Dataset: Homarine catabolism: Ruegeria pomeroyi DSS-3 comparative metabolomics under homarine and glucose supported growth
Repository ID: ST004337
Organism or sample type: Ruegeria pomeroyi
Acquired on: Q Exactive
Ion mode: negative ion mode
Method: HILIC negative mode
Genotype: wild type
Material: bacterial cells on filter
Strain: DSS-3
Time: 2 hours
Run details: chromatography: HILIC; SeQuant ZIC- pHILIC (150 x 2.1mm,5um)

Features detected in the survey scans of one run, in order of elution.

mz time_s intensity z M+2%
135.0666 14 1.2e5 - -
119.0603 14 9.3e4 - -
152.0343 15 1.1e5 - -
337.3306 15 4.9e4 - -
180.0659 15 3.7e4 - -
350.8609 15 3.7e4 - -
123.9009 17 3.3e4 - -
213.0736 18 8.9e4 - -
250.1447 18 5.4e4 - -
199.0733 18 3.6e4 - -
170.0814 18 3.6e4 - -
173.0824 19 1.1e5 - -
135.0302 19 5.4e4 - -
110.0429 19 4.4e4 - -
108.0385 19 3.9e4 - -
474.2859 19 3.5e4 - -
148.0619 20 6.0e4 - -
132.0193 20 4.5e4 - -
241.2170 20 3.4e4 - -
61.0006 21 2.0e5 - -
166.0503 22 4.6e4 - -
108.9951 22 4.0e4 - -
265.1573 22 3.6e4 - -
117.0909 23 4.0e4 - -
170.9960 23 3.9e4 - -
61.0366 28 3.5e4 - -
61.0358 29 7.4e4 - -
238.8701 29 3.6e4 - -
61.0266 29 3.5e4 - -
164.8946 29 3.3e4 - -
61.0165 30 2.8e5 - -
157.0112 30 3.6e4 - -
228.0695 30 3.3e4 - -
160.0508 31 6.3e4 - -
115.0389 31 4.5e4 - -
210.0781 31 4.3e4 - -
112.0392 31 4.3e4 - -
61.0173 32 2.0e5 - -
135.0302 33 5.2e4 - -
183.0668 33 4.6e4 - -
108.0385 33 4.3e4 - -
158.0714 33 3.6e4 - -
122.9664 33 3.6e4 - -
61.0141 34 7.2e4 - -
61.0040 34 4.8e4 - -
241.2171 34 3.3e4 - -
157.0510 35 1.7e5 - -
171.0668 35 1.6e5 - -
107.0239 35 1.4e5 - -
186.0778 35 1.2e5 - -
144.0557 35 1.1e5 - -
161.0824 35 6.2e4 - -
200.0936 35 5.2e4 - -
202.0729 35 5.1e4 - -
142.0400 35 4.9e4 - -
225.0890 35 4.7e4 - -
164.0820 35 4.4e4 - -
184.0621 35 3.8e4 - -
138.9094 36 3.7e4 - -
171.1018 36 3.3e4 - -
61.0166 38 2.7e5 - -
78.9176 38 3.9e4 - -
76.0109 39 4.7e4 - -
164.0344 39 4.0e4 - -
123.9009 39 3.7e4 - -
95.9789 42 3.1e5 - -
92.0322 44 4.1e4 - -
61.0262 44 3.6e4 - -
61.0049 45 4.6e4 - -
61.0099 47 3.9e4 - -
227.3845 47 3.4e4 - -
138.0662 49 1.3e5 - -
173.0823 49 1.0e5 - -
61.0358 49 7.4e4 - -
80.0105 49 6.0e4 - -
122.9664 49 3.9e4 - -
61.0170 50 1.8e5 - -
93.0082 50 1.4e5 - -
164.0820 50 4.6e4 - -
95.0602 50 4.2e4 - -
158.0715 50 4.0e4 - -
188.0573 50 3.8e4 - -
228.0888 50 3.5e4 - -
213.0735 52 9.9e4 - -
116.0242 52 9.0e4 - -
69.0081 52 8.5e4 - -
160.0619 52 5.6e4 - -
248.0798 52 5.4e4 - -
151.0616 52 5.0e4 - -
135.0553 52 4.9e4 - -
210.0781 52 4.9e4 - -
133.0397 52 4.8e4 - -
191.0932 52 4.6e4 - -
145.0510 53 3.4e5 - -
120.0555 53 3.4e5 - -
121.0508 53 2.9e5 - -
133.0509 53 2.5e5 - -
130.0400 53 2.5e5 - -
131.0352 53 2.2e5 - -
163.0617 53 2.0e5 - -
148.0506 53 1.9e5 - -
159.0667 53 1.8e5 - -
122.0348 53 1.8e5 - -
171.0668 53 1.7e5 - -
124.0505 53 1.7e5 - -
147.0666 53 1.7e5 - -
90.0085 53 1.3e5 - -
108.0555 53 1.3e5 - -
186.0778 53 1.3e5 - -
162.0664 53 1.1e5 - -
144.0556 53 9.6e4 - -
161.0455 53 8.9e4 - -
123.0665 53 6.7e4 - -
184.0621 53 5.7e4 - -
156.0558 53 5.2e4 - -
225.0889 53 4.5e4 - -
227.3787 53 4.3e4 - -
183.0668 53 4.3e4 - -
158.0463 53 3.6e4 - -
160.0507 54 5.9e4 - -
84.0442 54 3.5e4 - -
112.0392 55 3.7e4 - -
137.9395 58 1.1e5 - -
146.9650 58 5.8e4 - -
110.0235 58 3.5e4 - -
112.9980 60 1.1e5 - -
108.9950 60 4.1e4 - -
258.9211 60 3.6e4 - -
206.0464 62 3.5e4 - -
227.3711 63 3.7e4 - -
235.9533 64 6.8e4 - -
61.0035 64 5.2e4 - -
235.1211 65 1.7e5 - -
157.0109 65 3.5e4 - -
124.0868 65 3.3e4 - -
61.0082 65 3.3e4 - -
232.9243 67 4.5e4 - -
227.3679 67 3.9e4 - -
200.0935 68 6.3e4 - -
183.0668 68 3.4e4 - -
118.0399 70 2.3e5 - -
149.0459 70 8.8e4 - -
172.0620 70 8.7e4 - -
135.0666 70 8.7e4 - -
84.0271 70 4.1e4 - -
145.0510 71 4.0e5 - -
68.0129 71 3.5e5 - -
171.0668 71 2.2e5 - -
159.0667 71 2.1e5 - -
186.0778 71 2.1e5 - -
66.0085 71 1.9e5 - -
147.0666 71 1.9e5 - -
122.0348 71 1.6e5 - -
108.0555 71 1.6e5 - -
69.0082 71 1.4e5 - -
177.0774 71 1.3e5 - -
76.9867 71 1.3e5 - -
134.0713 71 1.3e5 - -
90.0085 71 1.2e5 - -
108.0191 71 1.1e5 - -
121.0396 71 1.0e5 - -
116.0242 71 9.9e4 - -
84.0191 71 7.4e4 - -
479.0697 71 7.2e4 - -
160.0619 71 6.9e4 - -
152.0456 71 6.8e4 - -
164.0457 71 6.0e4 - -
161.0457 71 5.9e4 - -
123.0665 71 5.6e4 - -
104.0242 71 5.5e4 - -
210.0779 71 5.4e4 - -
216.0887 71 5.3e4 - -
120.0192 71 5.1e4 - -
201.0775 71 5.1e4 - -
135.0301 71 5.0e4 - -
94.0398 71 5.0e4 - -
158.0462 71 4.8e4 - -
97.0031 71 4.8e4 - -
142.0400 71 4.7e4 - -
79.0289 71 4.3e4 - -
109.0508 71 3.9e4 - -
61.0165 72 1.4e5 - -
859.3810 73 8.0e4 - -
481.0349 74 1.3e5 - -
683.2772 74 7.3e4 - -
539.3795 74 5.4e4 - -
379.0760 74 4.8e4 - -
148.0619 74 3.8e4 - -
337.3308 74 3.5e4 - -
611.2553 75 3.3e5 - -
465.0399 75 1.0e5 - -
426.9677 75 8.4e4 - -
429.0729 75 8.2e4 - -
165.0402 75 4.0e4 - -
298.9429 76 3.1e5 - -
401.0274 76 1.4e5 - -
315.0636 76 1.4e5 - -
415.0574 76 7.4e4 - -
445.0334 76 5.6e4 - -
567.2294 77 2.1e5 1 -
